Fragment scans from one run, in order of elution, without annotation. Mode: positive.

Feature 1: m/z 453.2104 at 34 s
**large, 25-100%** 453.2103
**medium, 5-25%** 451.2146
**small, 0-5%** 89.0550, 120.0837, 131.0497, 133.0797, 139.0787, 142.9411, 157.9679, 164.8969, 183.0119, 198.2285, 198.9034, 209.0257, 210.0610, 215.0589, 233.1759, 255.1079, 266.1182, 274.1840, 283.0896, 324.1057, 331.2222, 363.1531, 393.2104, 396.2372, 408.7013, 450.2024

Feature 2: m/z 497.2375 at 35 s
**large, 25-100%** 497.2378
**medium, 5-25%** 495.2420
**small, 0-5%** 120.0782, 137.0096, 166.0873, 176.0244, 177.1070, 188.0688, 242.0495, 246.0571, 258.8622, 259.0546, 261.0844, 262.0968, 267.1328, 274.0708, 310.0087, 330.9794, 348.1637, 353.1963, 378.9377, 391.6774, 416.1302, 437.2334, 438.2437, 453.2120, 456.0737, 492.5061

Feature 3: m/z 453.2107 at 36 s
**large, 25-100%** 453.2107
**medium, 5-25%** 393.2101, 451.2149
**small, 0-5%** 118.0892, 128.9897, 132.1012, 133.0802, 152.9991, 164.9901, 169.0600, 217.1144, 220.9823, 236.1381, 240.1436, 257.0618, 258.0514, 261.0932, 269.0026, 285.0685, 285.1352, 326.8004, 332.2000, 335.1615, 341.2375, 359.2482, 394.2162, 404.2144, 409.1746

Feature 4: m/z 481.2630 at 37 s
**large, 25-100%** 481.2629
**small, 0-5%** 85.0256, 91.0653, 115.0441, 120.0810, 134.0866, 146.9795, 202.0495, 208.1260, 229.0633, 240.2784, 253.0655, 263.0988, 319.2888, 325.2114, 393.1965, 421.1658, 422.1696, 443.2664, 461.2697, 479.3026

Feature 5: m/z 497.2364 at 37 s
**large, 25-100%** 497.2370
**medium, 5-25%** 437.2410, 495.2412
**small, 0-5%** 121.1021, 133.0894, 143.0544, 166.0938, 177.1119, 195.1107, 220.1159, 221.0339, 230.1531, 243.0833, 251.0822, 258.2268, 261.0984, 261.1346, 279.1263, 280.0919, 283.2680, 285.1362, 319.0769, 367.2866, 379.2781, 393.0848, 438.2355, 494.7802, 495.1413

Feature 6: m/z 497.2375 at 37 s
**large, 25-100%** 495.2451, 497.2383
**small, 0-5%** 117.9747, 121.0630, 124.0820, 145.0168, 175.0669, 177.1066, 186.9922, 223.1466, 223.8932, 242.1440, 254.1648, 259.0404, 261.0970, 262.1448, 295.1123, 301.3097, 343.0862, 352.7233, 357.7740, 384.1132, 435.2848, 437.2410, 438.2494, 453.1996, 479.1435, 494.2793

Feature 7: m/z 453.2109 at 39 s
**large, 25-100%** 451.2161, 453.2110
**medium, 5-25%** 393.2113
**small, 0-5%** 86.0994, 110.9867, 133.0876, 143.0092, 143.0673, 157.0095, 181.0433, 191.0563, 207.0534, 211.0282, 225.0281, 233.1515, 240.0425, 255.9893, 258.9205, 263.0797, 279.9993, 319.1027, 353.1917, 394.2073, 399.9575, 408.6847, 450.9911, 451.1029, 451.1484

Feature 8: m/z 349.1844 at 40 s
**large, 25-100%** 349.1851
**medium, 5-25%** 177.1143
**small, 0-5%** 86.0612, 112.0456, 120.0632, 123.0312, 129.1034, 132.1017, 145.0314, 166.0880, 186.1146, 191.0978, 192.9126, 196.1326, 200.1173, 200.1402, 201.1167, 202.0719, 219.1366, 221.1286, 231.0990, 241.1100, 246.9570, 258.1336, 278.0912, 283.1605, 288.1817, 329.1759

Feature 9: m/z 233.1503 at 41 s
**large, 25-100%** 86.0980, 132.1022, 187.1487, 215.1361, 233.1492
**medium, 5-25%** 86.9529, 87.0969, 99.0908, 112.0362, 131.9722, 135.0418, 136.0612, 140.1055, 141.1394, 142.1159, 148.1146, 151.0751, 152.0711, 159.0800, 170.0372, 172.0652, 175.1231, 193.0371, 203.9662, 205.0415, 208.9744, 227.0540

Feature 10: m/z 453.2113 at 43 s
**large, 25-100%** 451.2143, 453.2102
**medium, 5-25%** 393.2049
**small, 0-5%** 120.0835, 130.0536, 133.0858, 175.0997, 208.8620, 214.0916, 216.1277, 219.0596, 241.0809, 251.0842, 270.1379, 293.2677, 299.0279, 334.0331, 356.2189, 394.1453, 394.2149, 397.9416, 403.9442, 415.0866, 441.1378, 450.2292, 450.7604, 451.1062, 451.1695

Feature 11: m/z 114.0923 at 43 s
**large, 25-100%** 114.0924
**medium, 5-25%** 96.0833, 112.1485
**small, 0-5%** 87.1017, 93.0211, 96.0106, 97.0640, 100.9397

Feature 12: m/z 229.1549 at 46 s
**large, 25-100%** 86.0976, 116.0704, 229.1527
**medium, 5-25%** 97.9637, 100.9330, 114.1003, 118.9466, 126.0955, 128.9359, 131.9781, 137.0096, 140.9871, 141.9625, 142.9642, 144.9582, 163.9470, 181.9829, 196.0674, 204.9699, 226.1337
**small, 0-5%** 110.0681, 211.9463

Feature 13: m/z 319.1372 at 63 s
**large, 25-100%** 173.1270, 319.1363
**medium, 5-25%** 85.0223, 110.0726, 124.0818, 126.0139, 128.1118, 130.1051, 132.0858, 132.1064, 146.0606, 151.1121, 158.0871, 162.9919, 169.9996, 182.0814, 187.0763, 189.1831, 200.1391, 203.1358, 233.1514, 259.1422, 261.1313, 267.8814, 274.0036, 295.7177, 301.1317, 310.8486

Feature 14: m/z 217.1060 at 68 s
**large, 25-100%** 217.1054
**medium, 5-25%** 98.9770, 126.0126, 132.9953, 137.0934, 151.9465, 156.1836, 161.9599, 165.9992, 166.9857, 172.0979, 177.0669, 184.0324, 199.1100

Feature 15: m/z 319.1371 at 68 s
**large, 25-100%** 319.1360
**medium, 5-25%** 84.9412, 87.0997, 120.9218, 136.0465, 141.0594, 146.0672, 161.1297, 173.1277, 183.1091, 186.9357, 187.0677, 191.0046, 198.1052, 213.9835, 216.1808, 218.9669, 219.0272, 228.0288, 230.1394, 232.0836, 245.0473, 261.1290, 279.0078, 293.9893, 297.0340, 300.0847, 303.0978

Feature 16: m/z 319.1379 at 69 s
**large, 25-100%** 319.1381
**medium, 5-25%** 115.0422, 131.9765, 143.1172, 148.0600, 151.9124, 159.0780, 168.9747, 171.1399, 173.1226, 187.0721, 188.0675, 189.0854, 197.1286, 198.9824, 201.1220, 216.0954, 234.0453, 249.1079, 273.2538, 317.1049
**small, 0-5%** 205.9284, 237.8811, 270.0582

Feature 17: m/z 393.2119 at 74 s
**large, 25-100%** 347.1878, 393.2099
**medium, 5-25%** 85.0311, 88.0411, 96.0398, 113.9666, 123.1188, 143.0253, 147.0828, 149.0228, 150.0224, 158.1227, 166.0014, 190.9672, 192.9459, 196.0273, 197.0689, 203.1317, 233.1469, 277.1201, 308.1587, 309.1694, 324.1564, 327.1554, 329.1808, 337.1842, 370.2126, 372.8627

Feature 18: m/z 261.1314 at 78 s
**large, 25-100%** 261.1334
**medium, 5-25%** 84.0454, 120.0822, 131.9888, 148.0091, 150.0645, 157.0750, 197.1081, 198.1287, 209.0253, 215.0619, 224.0594, 232.0802, 237.9433, 241.2357
**small, 0-5%** 148.1133

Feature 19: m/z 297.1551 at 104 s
**large, 25-100%** 86.0993, 131.0743, 136.0773, 257.2533
**medium, 5-25%** 81.0661, 87.0460, 89.0582, 93.0694, 95.0836, 103.0391, 119.0519, 121.0882, 123.1184, 133.0874, 137.0799, 137.8839, 175.0906, 177.1094, 188.0166, 215.0603, 230.0468, 245.0680, 248.0571, 249.1625, 250.1588, 259.0859, 283.1750, 295.1639

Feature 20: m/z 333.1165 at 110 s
**large, 25-100%** 333.1149
**medium, 5-25%** 86.0889, 113.9909, 129.1118, 131.9789, 133.0152, 151.0284, 166.0816, 175.0988, 184.0399, 185.1810, 200.1425, 207.0536, 209.0305, 227.2110, 236.0304, 246.0083, 248.1314, 260.0379, 260.8981, 275.1190, 276.1201, 289.8788, 328.9240
**small, 0-5%** 143.8849, 323.1411

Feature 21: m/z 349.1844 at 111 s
**large, 25-100%** 349.1816
**medium, 5-25%** 121.9687, 124.9960, 146.0519, 159.0964, 177.0433, 199.1824, 203.1278, 221.0700, 232.0675, 232.9305, 280.8159, 301.1158, 328.8565, 341.9025, 347.1759

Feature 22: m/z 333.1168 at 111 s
**large, 25-100%** 333.1169
**medium, 5-25%** 86.0990, 187.1405, 247.9651, 264.9767
**small, 0-5%** 97.0639, 110.0988, 143.0054, 163.0293, 171.0732, 180.1273, 190.1479, 191.9730, 200.1275, 217.1083, 233.0608, 237.0970, 251.0825, 257.0702, 275.1006, 275.1250, 276.1156, 288.0550, 290.0828, 305.7216, 316.1889, 331.1464, 331.2278

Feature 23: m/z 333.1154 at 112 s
**large, 25-100%** 333.1158
**medium, 5-25%** 97.0679, 171.1476, 187.1425, 191.1143, 197.0167, 209.0087, 214.8849, 215.1414, 240.9042, 275.1081, 276.1166, 292.2722, 303.1892
**small, 0-5%** 192.9666, 195.0542, 217.0101, 248.8987, 298.1742, 299.1194

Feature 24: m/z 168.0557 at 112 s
**large, 25-100%** 84.9613, 102.9709, 143.9972, 168.0575
**medium, 5-25%** 85.0239, 107.0491, 112.0776, 115.0077, 126.0964, 132.0479, 138.9952, 139.0250, 139.0511, 148.0566, 162.0047

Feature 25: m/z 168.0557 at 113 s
**large, 25-100%** 84.9614, 168.0557
**medium, 5-25%** 100.9900, 114.0223, 120.9826, 123.1031, 126.0461, 143.9980, 148.0569, 150.9982, 151.0243, 161.9415, 162.0059

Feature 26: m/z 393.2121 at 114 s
**large, 25-100%** 393.2072
**medium, 5-25%** 130.9767, 136.9516, 140.0705, 149.0232, 157.0290, 167.0116, 176.0249, 199.1702, 207.0278, 230.1395, 241.8503, 254.0743, 259.1040, 266.8457, 272.9894, 282.0785, 285.1154, 301.0614, 319.1689, 338.9119, 347.1831, 356.1882, 365.2021, 366.8080, 371.1742, 378.4626, 384.8813

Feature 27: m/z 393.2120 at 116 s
**large, 25-100%** 393.2062
**medium, 5-25%** 120.0790, 167.0639, 179.0469, 193.0724, 201.0187, 218.0723, 230.0396, 230.0873, 232.0727, 261.1590, 265.0966, 269.0806, 272.1096, 274.0103, 294.9697, 297.1582, 307.1320, 307.1641, 326.1373, 327.1758, 328.1557, 329.1763, 347.1556, 347.1889, 368.0412, 371.2289, 387.8614

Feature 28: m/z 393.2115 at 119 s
**large, 25-100%** 393.2079
**medium, 5-25%** 90.9808, 146.9875, 147.1217, 151.0317, 156.0492, 169.0287, 195.9806, 201.0182, 223.0837, 227.1814, 269.7971, 274.1102, 279.1403, 296.0244, 306.1436, 309.1385, 347.1964, 390.0182
**small, 0-5%** 120.9765, 156.0028, 197.1017, 208.0824, 247.1415, 305.1255, 307.1644, 340.1282, 364.1108

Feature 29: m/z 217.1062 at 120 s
**large, 25-100%** 217.1052
**medium, 5-25%** 100.0762, 117.9953, 166.0009, 175.1944, 193.0037, 199.1364, 214.9525

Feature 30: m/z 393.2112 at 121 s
**large, 25-100%** 393.2098
**medium, 5-25%** 155.0162, 159.0835, 193.0861, 224.1932, 237.0576, 280.9064, 297.1177, 298.8221, 305.1240, 321.8733, 327.1614, 331.0001, 334.1548, 347.1768, 355.8784, 356.8304, 358.0420, 365.1988, 386.8059, 391.2406
**small, 0-5%** 172.9950, 259.9942, 289.1191, 330.1809, 333.8499, 345.2191, 347.0170

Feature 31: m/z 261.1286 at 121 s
**large, 25-100%** 86.0907, 142.0832, 155.0716, 155.9712, 160.9184, 171.0312, 175.0370, 187.9451, 191.0013, 238.9386, 244.1716, 255.0204, 259.1138
**medium, 5-25%** 256.9526

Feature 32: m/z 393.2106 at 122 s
**large, 25-100%** 393.2090
**medium, 5-25%** 110.0731, 139.0218, 140.9988, 141.1662, 150.0305, 150.9839, 163.9717, 173.0184, 175.0841, 186.1190, 188.9826, 225.1237, 228.0159, 250.1077, 259.0917, 295.1333, 313.1470, 325.1439, 337.0033, 347.1851, 348.1980, 356.8507, 369.1824
**small, 0-5%** 182.0780, 243.0687, 309.1491, 348.1762

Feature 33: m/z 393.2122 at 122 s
**large, 25-100%** 393.2095
**medium, 5-25%** 121.0291, 136.0721, 137.1084, 148.1033, 185.0723, 215.1006, 225.0362, 227.1983, 231.1429, 232.0988, 246.0443, 257.1178, 259.1165, 268.1363, 274.9154, 275.8537, 278.1220, 279.1043, 281.1634, 283.9459, 307.1375, 329.1785, 330.1876, 331.2139, 347.1893, 348.1852, 367.8429

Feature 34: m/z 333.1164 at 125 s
**large, 25-100%** 333.1143
**medium, 5-25%** 91.0522, 97.9970, 116.0715, 141.1011, 187.1483, 191.0462, 192.0005, 194.0284, 199.1452, 208.9580, 218.0814, 221.0717, 228.9264, 230.9289, 269.9744, 273.0500, 274.0833, 279.9484, 295.0399, 297.1432, 316.8124
**small, 0-5%** 181.0389, 200.0280, 213.1582, 233.0683, 251.0807, 255.2087

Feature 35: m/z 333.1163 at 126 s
**large, 25-100%** 187.1424, 333.1149
**medium, 5-25%** 102.0771, 142.1266, 170.0708, 178.8972, 185.0004, 187.0748, 215.1435, 216.0298, 225.9009, 227.1994, 258.9363, 276.1163, 297.9680, 313.1797, 329.0771
**small, 0-5%** 174.8694, 175.1196, 192.0845, 220.0654, 251.0708, 268.8495, 277.0927, 286.0106, 291.0302, 317.1570, 331.2549

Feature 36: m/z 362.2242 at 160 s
**large, 25-100%** 80.0560, 89.0610, 102.0685, 133.0870
**medium, 5-25%** 87.0457, 124.0820, 146.0947, 155.1001, 177.1131
**small, 0-5%** 90.0641, 107.0714, 111.0743, 131.0714, 134.0907, 164.1054, 168.1101, 175.0975, 221.1398

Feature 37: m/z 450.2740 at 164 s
**large, 25-100%** 89.0609, 133.0874
**medium, 5-25%** 80.0562, 87.0460, 90.0650, 102.0689, 124.0807, 155.1011, 177.1124, 221.1372
**small, 0-5%** 107.0703, 111.0724, 113.0581, 122.0656, 131.0708, 144.0777, 146.0964, 166.0893, 167.0924, 175.1016, 196.0885, 199.1293, 239.1486, 283.1759, 393.2042, 447.2386, 447.7339, 448.2426

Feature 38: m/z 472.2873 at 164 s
**large, 25-100%** 89.0610, 133.0865, 177.1125
**medium, 5-25%** 80.0561, 87.0457, 102.0689, 124.0817, 144.0767, 155.1001, 166.0924, 469.2466, 469.7451
**small, 0-5%** 86.0999, 90.0646, 103.0389, 107.0696, 111.0749, 123.1201, 131.0721, 146.0910, 164.1049, 168.1056, 175.0967, 188.1051, 199.1226, 221.1362, 243.1455, 283.1745

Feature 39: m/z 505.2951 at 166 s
**large, 25-100%** 89.0609, 133.0868, 177.1133
**medium, 5-25%** 87.0457, 131.0721, 134.0893, 144.0779, 166.0895, 188.1030, 210.1144, 221.1395, 502.2618
**small, 0-5%** 86.0964, 90.0648, 102.0690, 103.0402, 111.0761, 155.1013, 170.0598, 175.0968, 229.1586, 265.1640, 283.1771, 309.1902, 331.1420, 337.1832, 445.1480, 502.7672

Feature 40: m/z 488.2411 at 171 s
**large, 25-100%** 89.0610, 133.0865, 345.1449
**medium, 5-25%** 102.0694, 107.0735, 146.0957, 177.1133, 213.1057, 285.1246, 299.1406, 317.1511, 346.1424, 486.2767, 488.2421
**small, 0-5%** 80.0558, 90.0618, 115.0751, 126.0912, 155.0978, 164.0726, 180.1028, 213.1419, 266.1182, 267.1153, 410.2094, 470.2478, 485.2596, 485.3103

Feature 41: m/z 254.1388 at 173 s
**large, 25-100%** 145.1027, 163.0744, 173.0954, 191.1091, 219.1003
**medium, 5-25%** 91.0575, 115.0567, 117.0682, 123.0384, 126.0892, 131.0685, 132.9668, 135.0842, 139.1197, 147.0828, 151.1117, 153.0710, 156.0798, 175.1496, 207.1396, 212.0609, 213.1464, 220.1243, 235.1727, 235.2121, 254.1397
**small, 0-5%** 149.1321, 163.8354

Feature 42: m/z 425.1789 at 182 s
**large, 25-100%** 86.0982, 89.0588, 120.9651, 121.0719, 133.0909, 143.0853, 147.1201, 170.1026, 171.1155, 194.1426, 225.1597, 353.2436, 363.1783, 365.1527, 401.1363, 423.2025, 425.1730
**medium, 5-25%** 81.0772, 89.0751, 152.1441, 238.1419, 247.0209, 337.1757, 353.1566, 367.1766, 388.2540, 389.2734, 405.7295

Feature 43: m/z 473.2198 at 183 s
**large, 25-100%** 89.0604, 109.0665, 123.0805, 128.0641, 131.0832, 133.0858, 141.0909, 152.0608, 163.0766, 164.1231, 168.0980, 169.1075, 175.1169, 178.0774, 181.1005, 197.0932, 225.1261, 227.1035, 235.1134, 247.1123, 273.1528, 299.1334, 303.1807, 305.1584, 321.1833, 367.1790, 471.2226, 473.2150

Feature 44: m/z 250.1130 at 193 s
**large, 25-100%** 134.0458, 182.0502, 250.1102
**medium, 5-25%** 124.1215, 143.9763, 165.0204, 169.1042, 183.0540, 191.1425, 217.1044, 237.0955, 243.1414
**small, 0-5%** 191.1009, 241.8286

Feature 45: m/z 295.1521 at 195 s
**large, 25-100%** 295.1507
**medium, 5-25%** 103.0547, 116.0020, 117.0718, 119.0843, 125.0585, 129.1006, 133.1002, 135.1045, 136.1266, 137.1328, 153.1295, 161.1384, 167.0208, 167.0717, 177.1293, 180.0985, 185.1669, 195.1356, 209.1354, 235.1349, 244.1232, 246.1552, 257.1476, 273.0920, 280.1518, 293.2018
**small, 0-5%** 133.0598

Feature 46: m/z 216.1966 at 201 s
**large, 25-100%** 174.1851, 216.1987
**medium, 5-25%** 87.0470, 156.1721, 172.1742, 179.1488, 188.1643, 198.1897
**small, 0-5%** 170.1859

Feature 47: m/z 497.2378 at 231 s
**large, 25-100%** 495.2581, 497.2371
**medium, 5-25%** 81.0701, 121.1009, 133.1040, 175.1499, 375.2138, 435.2342, 436.2410, 437.2139, 438.2341
**small, 0-5%** 85.0668, 91.0561, 95.0865, 117.0713, 119.0866, 134.1159, 147.1182, 159.1178, 171.1357, 172.1436, 218.1308, 219.1382, 315.1918, 317.1736, 376.2141, 377.2004, 494.2615

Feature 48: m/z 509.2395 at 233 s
**large, 25-100%** 509.2349
**medium, 5-25%** 80.0604, 89.0620, 109.1105, 119.0834, 130.0800, 135.0921, 144.0794, 169.1232, 187.1515, 191.0328, 193.0209, 194.1142, 201.1690, 204.0121, 209.2047, 227.1423, 245.2132, 289.1360, 295.2087, 301.2200, 329.1751, 337.2664, 338.2862, 390.2021, 393.0484, 449.2155, 507.2804

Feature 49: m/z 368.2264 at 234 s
**large, 25-100%** 91.0542, 327.2030, 328.2020, 345.2082
**medium, 5-25%** 83.0477, 105.0686, 107.0887, 116.0587, 118.0718, 125.0945, 145.0687, 147.0627, 147.1167, 152.0692, 167.0777, 181.0758, 185.0270, 190.1687, 195.1081, 203.1876, 250.9503, 276.1935, 283.1987, 285.9353, 307.1885, 321.0843, 346.2095, 347.2054

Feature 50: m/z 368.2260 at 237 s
**large, 25-100%** 327.2002, 345.2093
**medium, 5-25%** 91.0568, 101.0615, 107.0543, 129.0528, 171.0139, 173.1330, 177.1646, 205.1942, 222.1670, 346.2234
**small, 0-5%** 95.0854, 107.0863, 111.0771, 117.0738, 119.0825, 137.0967, 155.0189, 159.0104, 171.1366, 172.0140, 185.0343, 209.0705, 211.0582, 228.8653, 231.1159, 329.1932

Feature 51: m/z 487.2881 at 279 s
**large, 25-100%** 487.2879
**medium, 5-25%** 133.0903
**small, 0-5%** 85.0150, 89.0601, 101.0624, 105.0673, 124.0823, 125.0925, 131.0827, 132.0935, 135.0817, 147.0557, 158.0972, 161.1325, 166.0977, 190.1273, 202.0798, 202.1932, 212.1868, 229.0786, 283.1715, 307.2198, 369.3675, 428.1569, 438.7716, 479.1335, 484.3307, 485.3020

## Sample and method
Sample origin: Homo sapiens
MS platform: maXis
Sample: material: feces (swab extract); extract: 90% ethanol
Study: AMG 500 09202016
